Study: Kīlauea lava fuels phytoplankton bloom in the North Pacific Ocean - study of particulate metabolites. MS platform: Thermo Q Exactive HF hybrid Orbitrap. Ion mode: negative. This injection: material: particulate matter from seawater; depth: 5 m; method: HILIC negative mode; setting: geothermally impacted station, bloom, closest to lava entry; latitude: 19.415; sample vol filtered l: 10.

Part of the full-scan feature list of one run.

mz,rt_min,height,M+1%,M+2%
364.890,10.04,4.9e5,-,-
292.892,10.07,4.1e5,-,-
132.867,10.10,2.4e6,-,-
61.987,10.10,1.4e6,-,-
155.001,10.13,4.3e6,4,1
106.040,10.18,6.1e5,-,-
61.987,10.19,1.3e6,-,-
244.083,10.21,3.3e6,11,1
96.969,10.21,2.4e6,-,-
98.966,10.21,1.0e6,-,-
159.077,10.21,4.3e5,-,-
131.889,10.22,1.6e6,-,-
160.841,10.24,8.9e5,-,-
197.808,10.24,8.9e5,-,-
162.838,10.24,8.3e5,-,-
195.811,10.24,7.2e5,-,-
199.805,10.24,4.1e5,-,-
196.065,10.29,6.8e5,-,-
248.054,10.29,6.4e5,10,-
246.057,10.30,1.4e6,-,-
197.808,10.33,5.8e5,-,-
195.811,10.33,4.5e5,-,-
162.838,10.33,3.8e5,-,-
160.841,10.33,3.7e5,-,-
289.070,10.37,9.8e5,9,34
217.048,10.40,1.0e6,7,35
126.903,10.41,4.0e5,-,-
62.996,10.51,5.0e5,-,-
167.013,10.72,6.1e5,4,-
167.020,10.75,7.4e5,6,-
132.867,10.77,1.0e6,-,-
245.043,10.81,3.0e6,7,2
154.017,10.83,9.1e5,4,-
195.976,10.84,7.4e5,-,-
234.921,10.84,4.0e5,-,-
140.975,10.86,1.2e6,-,-
232.925,10.86,5.7e5,-,-
70.945,10.88,2.3e6,-,-
142.972,10.88,1.1e6,-,-
87.971,10.88,1.1e6,-,-
89.969,10.88,6.9e5,-,-
144.969,10.88,3.8e5,-,-
72.942,10.89,1.7e6,-,-
193.979,10.89,5.6e5,-,-
144.869,10.91,8.7e6,-,-
146.866,10.96,9.0e6,-,-
148.863,10.96,3.0e6,-,-
243.099,10.96,3.8e5,11,-
130.888,10.97,4.9e7,11,42
128.891,10.97,4.4e7,13,-
134.883,10.97,3.6e6,5,16
256.767,10.97,1.0e6,-,-
232.925,10.97,9.1e5,-,-
126.903,10.97,8.3e5,-,-
258.764,10.97,7.5e5,-,-
254.770,10.97,6.0e5,-,-
96.969,10.99,3.3e6,-,-
155.910,10.99,9.1e5,7,77
110.925,10.99,8.4e5,11,70
286.912,10.99,7.1e5,-,-
164.839,10.99,6.9e5,-,-
162.842,10.99,6.6e5,-,-
312.909,10.99,4.8e5,-,-
258.921,10.99,3.9e5,-,-
132.867,11.00,3.3e6,-,-
134.864,11.00,2.7e6,-,-
134.894,11.00,1.8e6,-,-
98.966,11.00,1.5e6,-,-
136.862,11.00,9.3e5,-,-
169.833,11.02,9.7e5,-,-
167.836,11.02,8.3e5,-,-
108.936,11.02,5.3e5,-,-
171.831,11.02,5.1e5,-,-
61.987,11.05,2.1e6,-,-
248.973,11.07,2.3e7,-,-
80.916,11.08,2.8e6,-,-
155.058,11.12,4.9e5,-,-
78.918,11.13,2.3e6,-,-
61.987,11.13,2.0e6,-,-
283.265,11.34,6.4e5,-,-
166.054,11.36,6.7e5,-,-
116.928,11.36,5.0e5,-,-
254.882,11.38,4.1e5,-,-
106.040,11.38,4.1e5,-,-
124.006,11.39,2.8e6,2,4
178.037,11.41,4.8e5,-,-
61.987,11.42,1.9e6,-,-
128.032,11.42,6.9e5,-,-
123.901,11.46,8.7e5,-,-
252.884,11.46,3.8e5,-,-
76.969,11.47,7.4e5,-,-
208.934,11.50,2.0e6,-,-
210.932,11.50,9.3e5,-,-
154.947,11.50,3.9e5,-,-
172.957,11.52,5.1e5,-,-
60.983,11.58,5.1e5,-,-
145.061,11.62,9.2e5,-,-
191.056,11.62,5.8e5,-,-
76.969,11.63,8.5e5,-,-
286.913,11.63,6.1e5,-,-
106.040,11.63,4.4e5,-,-
391.123,11.65,2.4e6,-,-
388.123,11.65,1.1e6,-,-
352.147,11.65,4.8e5,-,-
389.127,11.66,7.8e6,-,-
94.980,11.66,4.0e6,-,-
353.150,11.66,3.9e6,-,-
377.086,11.66,3.5e6,13,33
267.073,11.66,2.5e6,11,-
341.109,11.66,1.7e6,14,3
435.074,11.66,9.3e5,-,-
433.076,11.66,9.2e5,-,-
121.029,11.66,5.3e5,-,-
165.019,11.68,1.2e6,10,-
232.925,11.68,5.6e5,-,-
421.036,11.68,4.2e5,16,95
61.987,11.71,1.8e6,-,-
60.983,11.73,4.7e5,-,-
61.001,11.77,5.2e5,-,-
115.003,11.82,1.3e6,6,-
71.013,11.85,4.8e5,-,-
106.040,11.90,4.3e5,-,-
123.901,11.93,8.9e5,-,-
194.906,11.95,3.9e5,-,-
165.019,11.98,2.2e6,8,-
78.918,12.00,1.7e6,-,-
98.966,12.00,8.2e5,-,-
121.029,12.00,7.2e5,10,-
249.977,12.01,4.4e5,-,-
106.040,12.03,4.5e5,-,-
351.042,12.06,2.4e6,11,-
346.872,12.07,8.5e5,-,-
346.056,12.07,5.6e5,14,-
61.987,12.11,1.7e6,-,-
60.983,12.11,4.8e5,-,-
174.889,12.14,4.7e5,-,-
214.048,12.19,2.4e6,5,-
188.056,12.27,1.6e6,7,-
78.918,12.31,1.9e6,-,-
60.983,12.33,5.4e5,-,-
202.003,12.38,5.5e5,-,-
315.082,12.38,4.9e5,-,-
146.045,12.39,3.8e7,5,1
128.034,12.39,5.6e6,5,-
102.055,12.39,4.9e6,4,-
331.047,12.39,1.1e6,13,-
315.069,12.39,1.1e6,17,-
186.025,12.39,4.0e5,-,-
96.969,12.41,1.7e6,-,-
123.901,12.41,9.8e5,-,-
60.983,12.41,5.9e5,-,-
500.203,12.44,1.9e6,-,-
317.055,12.45,5.8e6,11,4
433.076,12.48,1.3e6,-,-
435.074,12.48,1.3e6,-,-
389.127,12.50,4.3e6,-,-
353.150,12.50,4.0e6,-,-
391.123,12.50,1.3e6,-,-
208.934,12.51,6.5e5,-,-
352.146,12.51,6.1e5,-,-
388.123,12.51,5.5e5,-,-
132.029,12.61,1.6e6,5,-
61.001,12.61,5.7e5,-,-
132.867,12.65,1.0e6,-,-
78.918,12.69,1.6e6,-,-
106.040,12.78,1.2e6,-,-
107.035,12.78,5.8e5,-,-
169.833,12.85,4.6e5,-,-
167.836,12.85,4.4e5,-,-
61.115,12.88,3.9e5,-,-
60.983,12.90,6.0e5,-,-
96.969,12.93,1.4e6,-,-
74.993,12.98,7.7e5,-,-
134.894,13.03,6.8e5,-,-
106.040,13.03,4.4e5,-,-
121.043,13.04,7.3e6,4,2
77.053,13.04,7.8e5,-,-
117.018,13.06,2.2e6,5,-
132.867,13.14,7.8e5,-,-
106.040,13.17,7.3e5,-,-
61.001,13.18,4.7e5,-,-
171.015,13.22,5.5e5,-,-
276.989,13.22,4.4e5,-,-
145.013,13.25,8.5e5,-,-
101.023,13.28,5.0e5,-,-
106.040,13.30,6.3e5,-,-
78.918,13.33,1.3e6,-,-
60.983,13.36,5.7e5,-,-
123.901,13.38,1.0e6,-,-
114.935,13.42,3.8e5,-,-
125.899,13.44,4.8e5,-,-
76.969,13.44,4.5e5,-,-
348.870,13.52,7.4e5,-,-
98.966,13.58,4.7e5,-,-
74.993,13.61,8.2e5,-,-
60.983,13.64,5.3e5,-,-
165.019,13.67,9.1e5,9,-
116.928,13.71,7.8e5,-,-
148.961,13.72,5.5e5,-,-
133.013,13.74,8.7e5,-,-
80.916,13.82,9.3e5,-,-
106.040,13.87,6.3e5,-,-
61.115,13.87,4.3e5,-,-
60.870,13.87,4.2e5,-,-
61.001,14.01,6.1e5,-,-
106.040,14.12,7.5e5,-,-
132.867,14.20,4.2e5,-,-
74.993,14.25,9.1e5,-,-
106.040,14.25,4.4e5,-,-
90.970,14.31,2.6e6,-,-
106.040,14.34,7.9e5,-,-
149.008,14.39,6.0e5,-,-
62.996,14.40,4.2e6,-,-
171.991,14.40,1.7e6,-,-
60.992,14.42,4.1e8,-,-
118.941,14.42,3.7e5,-,-
60.008,14.43,1.4e6,-,-
97.010,14.45,8.7e5,-,-
332.838,14.46,1.6e6,-,-
97.047,14.46,4.7e5,-,-
97.958,14.48,1.7e7,-,-
100.954,14.48,7.4e5,-,-
97.200,14.48,5.2e5,-,-
96.719,14.48,5.0e5,-,-
96.959,14.49,2.2e9,0,5
194.927,14.49,3.6e8,0,9
79.956,14.49,1.8e7,-,-
195.927,14.49,6.0e6,-,-
96.714,14.49,2.2e6,-,-
140.977,14.49,2.0e6,-,-
95.951,14.49,9.9e5,-,-
95.983,14.49,9.7e5,-,-
80.964,14.49,7.0e5,-,-
227.779,14.49,6.2e5,-,-
205.159,14.49,3.8e5,-,-
176.916,14.51,5.4e6,-,-
97.205,14.51,2.3e6,-,-
292.895,14.51,1.6e6,-,-
178.912,14.51,6.0e5,-,-
227.777,14.51,6.0e5,-,-
61.115,14.51,4.4e5,-,-
330.842,14.52,1.1e7,-,-
316.861,14.52,1.9e6,-,-
100.959,14.52,8.1e5,-,-
195.630,14.52,4.6e5,-,-
96.923,14.52,4.4e5,-,-
60.869,14.52,4.1e5,-,-
96.941,14.56,2.6e6,-,-
198.927,14.56,6.8e5,-,-
194.877,14.56,4.3e5,-,-
314.865,14.57,8.4e6,16,-
81.952,14.57,1.4e6,-,-
198.919,14.57,9.0e5,-,-
96.923,14.57,4.3e5,-,-
96.994,14.59,4.5e5,-,-
560.876,14.59,3.7e5,-,-
97.029,14.60,7.5e5,-,-
174.937,14.62,2.0e6,-,-
97.958,14.65,1.4e7,-,-
254.895,14.65,8.7e5,-,-
216.909,14.66,2.0e6,-,-
96.870,14.66,5.2e5,-,-
232.874,14.70,1.2e6,-,-
255.233,14.70,8.2e5,-,-
117.018,14.71,5.4e5,-,-
60.869,14.73,4.9e5,-,-
61.115,14.73,4.7e5,-,-
125.899,14.74,4.4e5,-,-
236.884,14.76,1.5e6,-,-
97.030,14.76,5.3e5,-,-
227.780,14.76,4.8e5,-,-
97.047,14.78,4.6e5,-,-
97.009,14.79,6.3e5,-,-
96.908,14.79,4.0e5,-,-
88.003,14.84,4.8e5,-,-
214.080,14.86,3.8e5,-,-
96.714,14.87,1.4e6,-,-
60.870,14.87,5.2e5,-,-
97.009,14.93,5.1e5,-,-
216.897,14.95,1.0e6,-,-
61.996,14.95,6.3e5,-,-
339.905,14.98,4.5e5,-,-
337.907,15.00,9.4e5,-,-
123.901,15.01,1.2e6,-,-
61.001,15.01,5.4e5,-,-
136.939,15.08,9.4e5,-,-
118.941,15.08,6.0e5,-,-
90.970,15.09,1.1e6,-,-
60.983,15.09,6.6e5,-,-
152.917,15.11,1.4e6,-,-
125.899,15.11,4.9e5,-,-
61.115,15.13,4.1e5,-,-
96.714,15.13,4.0e5,-,-
88.987,15.22,5.9e5,-,-
61.017,15.25,4.3e5,-,-
94.980,15.29,1.5e6,-,-
61.001,15.29,6.9e5,-,-
346.872,15.32,6.5e5,-,-
249.977,15.32,3.8e5,-,-
61.115,15.33,4.6e5,-,-
348.870,15.33,4.3e5,-,-
88.987,15.35,6.0e5,-,-
88.987,15.40,6.9e5,-,-
106.040,15.43,9.4e5,-,-
98.963,15.49,9.3e5,-,-
61.115,15.60,4.1e5,-,-
259.840,15.65,1.3e6,-,-
96.968,15.65,8.3e5,-,-
276.843,15.65,4.4e5,-,-
60.983,15.68,6.4e5,-,-
60.869,15.70,3.9e5,-,-
61.115,15.71,4.3e5,-,-
114.935,15.71,3.8e5,-,-
60.983,15.74,5.8e5,-,-
179.882,15.74,4.7e5,-,-
196.885,15.81,2.3e6,-,-
99.925,15.84,4.3e5,-,-
136.891,15.84,4.0e5,-,-
317.828,15.92,1.1e6,-,-
106.040,15.93,7.0e5,-,-
316.827,15.95,6.9e5,-,-
322.831,15.95,6.8e5,-,-
318.827,15.97,1.1e6,-,-
314.830,15.97,1.0e6,-,-
319.829,15.97,7.7e5,-,-
234.872,15.97,6.3e5,-,-
236.871,15.97,3.9e5,-,-
320.828,15.98,1.6e6,-,-
60.983,15.98,5.7e5,-,-
240.871,16.00,1.0e6,-,-
237.871,16.00,6.9e5,-,-
239.871,16.00,4.1e5,-,-
134.894,16.01,1.2e6,-,-
238.870,16.01,7.4e5,-,-
242.873,16.01,4.2e5,-,-
61.001,16.05,6.0e5,-,-
116.928,16.06,4.2e6,-,-
117.928,16.11,5.3e5,-,-
60.983,16.14,5.9e5,-,-
140.982,16.17,4.8e5,-,-
194.906,16.30,1.7e6,-,-
61.115,16.41,4.2e5,-,-
60.869,16.41,4.0e5,-,-
60.983,16.45,6.9e5,-,-
106.040,16.53,8.0e5,-,-
60.983,16.58,4.6e5,-,-
134.894,16.59,8.8e5,-,-
61.115,16.63,4.2e5,-,-
106.040,16.79,7.9e5,-,-
60.983,16.79,6.3e5,-,-
94.980,16.82,1.4e6,-,-
106.040,16.87,7.3e5,-,-
61.001,16.90,6.0e5,-,-
61.115,16.98,3.9e5,-,-
135.944,17.03,7.7e5,-,-
60.983,17.03,6.0e5,-,-
61.001,17.06,4.9e5,-,-
94.979,17.13,1.2e6,-,-
60.869,17.17,4.1e5,-,-
94.979,17.27,1.2e6,-,-
194.905,17.32,1.7e6,-,-
134.894,17.35,1.2e6,-,-
106.040,17.35,7.1e5,-,-
116.928,17.37,6.2e6,-,-
117.928,17.37,7.6e5,-,-
94.979,17.38,1.2e6,-,-
99.925,17.38,5.0e5,-,-
60.983,17.42,5.6e5,-,-
106.040,17.55,1.1e6,-,-
60.983,17.55,5.7e5,-,-
107.035,17.55,4.3e5,-,-
109.040,17.55,4.3e5,-,-
61.017,17.64,4.0e5,-,-
60.983,17.66,6.0e5,-,-
61.115,17.67,4.2e5,-,-
112.936,17.72,4.0e5,-,-
60.983,17.87,5.9e5,-,-
60.983,17.97,6.3e5,-,-
61.115,18.00,4.1e5,-,-
173.104,18.01,5.4e5,-,-
74.993,18.16,9.0e5,-,-
106.040,18.24,1.3e6,-,-
60.983,18.24,6.0e5,-,-
107.035,18.24,5.5e5,-,-
61.017,18.27,4.5e5,-,-
106.040,18.32,1.3e6,-,-
123.901,18.32,8.1e5,-,-
107.035,18.32,5.3e5,-,-
61.115,18.33,4.8e5,-,-
60.871,18.33,4.5e5,-,-
60.983,18.35,6.1e5,-,-
114.935,18.35,4.1e5,-,-
61.017,18.36,4.7e5,-,-
61.001,18.41,6.6e5,-,-
61.002,18.49,4.1e5,-,-
60.871,18.49,3.9e5,-,-
106.040,18.51,6.5e5,-,-
60.983,18.54,6.9e5,-,-
61.115,18.57,4.1e5,-,-
60.869,18.57,4.0e5,-,-
